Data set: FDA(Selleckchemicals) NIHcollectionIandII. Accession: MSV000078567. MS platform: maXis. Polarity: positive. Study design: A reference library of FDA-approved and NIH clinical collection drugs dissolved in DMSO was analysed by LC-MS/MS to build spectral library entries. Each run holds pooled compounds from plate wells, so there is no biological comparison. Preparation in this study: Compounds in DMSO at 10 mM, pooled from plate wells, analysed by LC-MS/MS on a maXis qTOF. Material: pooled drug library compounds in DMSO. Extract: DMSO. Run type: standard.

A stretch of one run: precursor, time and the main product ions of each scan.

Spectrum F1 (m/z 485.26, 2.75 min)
strong (>30%): 254.13
medium (5-30%): 89.06 135.09 209.07 210.07 255.13 255.16 443.96
weak (<5%): 419.87

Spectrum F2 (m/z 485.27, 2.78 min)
strong (>30%): 254.13
medium (5-30%): 135.09 255.13
weak (<5%): 136.09 209.07

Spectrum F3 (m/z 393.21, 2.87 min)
strong (>30%): 393.21
medium (5-30%): 146.98 149.03 197.23 225.04 237.09 303.00 347.39 349.08 354.21 355.14 391.07 391.30

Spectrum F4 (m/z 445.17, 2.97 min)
strong (>30%): 428.13 429.14 445.16
medium (5-30%): 154.05 175.07 213.10 241.09 267.06 269.07 270.50 279.06 293.08 303.06 305.08 332.15 339.10 430.14
weak (<5%): 251.07

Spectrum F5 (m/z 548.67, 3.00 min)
strong (>30%): 160.04
medium (5-30%): 114.01 122.06 161.04 162.04 189.06 217.06 323.11 349.08 350.09 432.13 439.15 498.15 522.67 538.97 540.14 540.64 548.67

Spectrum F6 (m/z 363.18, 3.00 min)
strong (>30%): 114.04 160.04 236.02 264.05 305.08 349.08
medium (5-30%): 207.07 227.04 232.54 243.07 248.16 269.11 311.10 321.08 322.12 339.09 348.10 350.09

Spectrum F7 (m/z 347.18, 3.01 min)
strong (>30%): 347.18
medium (5-30%): 124.11 156.08 168.08 170.09 172.11 209.11 212.11 213.11 217.13 305.17 306.17 319.18 326.11 345.15
weak (<5%): 144.09 158.06 195.08

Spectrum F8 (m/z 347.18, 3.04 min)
strong (>30%): 347.18
medium (5-30%): 118.57 137.21 160.07 172.09 172.11 179.09 179.60 202.11 206.55 209.07 212.10 219.59 262.10 281.17 303.46 304.18 305.16

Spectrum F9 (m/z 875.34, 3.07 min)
strong (>30%): 438.17
medium (5-30%): 304.96 357.18 439.17 440.17 501.13 753.38
weak (<5%): 286.12 359.19 461.18 482.14 502.04 539.98 715.97 720.40 791.35

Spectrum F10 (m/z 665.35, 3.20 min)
strong (>30%): 315.19
medium (5-30%): 82.13 167.08 188.10 204.83 208.11 209.12 308.17 316.19 317.19 318.20 324.87 528.20 574.09
weak (<5%): 155.07 194.09 256.13 422.80

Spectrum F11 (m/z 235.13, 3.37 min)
strong (>30%): 235.13
medium (5-30%): 68.10 84.97 100.99 119.00 122.06 135.05 170.57 197.98 205.62 215.03 235.17
weak (<5%): 56.55 181.92 232.02

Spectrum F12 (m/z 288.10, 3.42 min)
strong (>30%): 288.10
medium (5-30%): 103.01 121.01 153.75 175.11 189.76 221.08 223.84 224.11 237.10 238.11 252.12 255.89 265.07 272.07 273.08 274.08 275.08
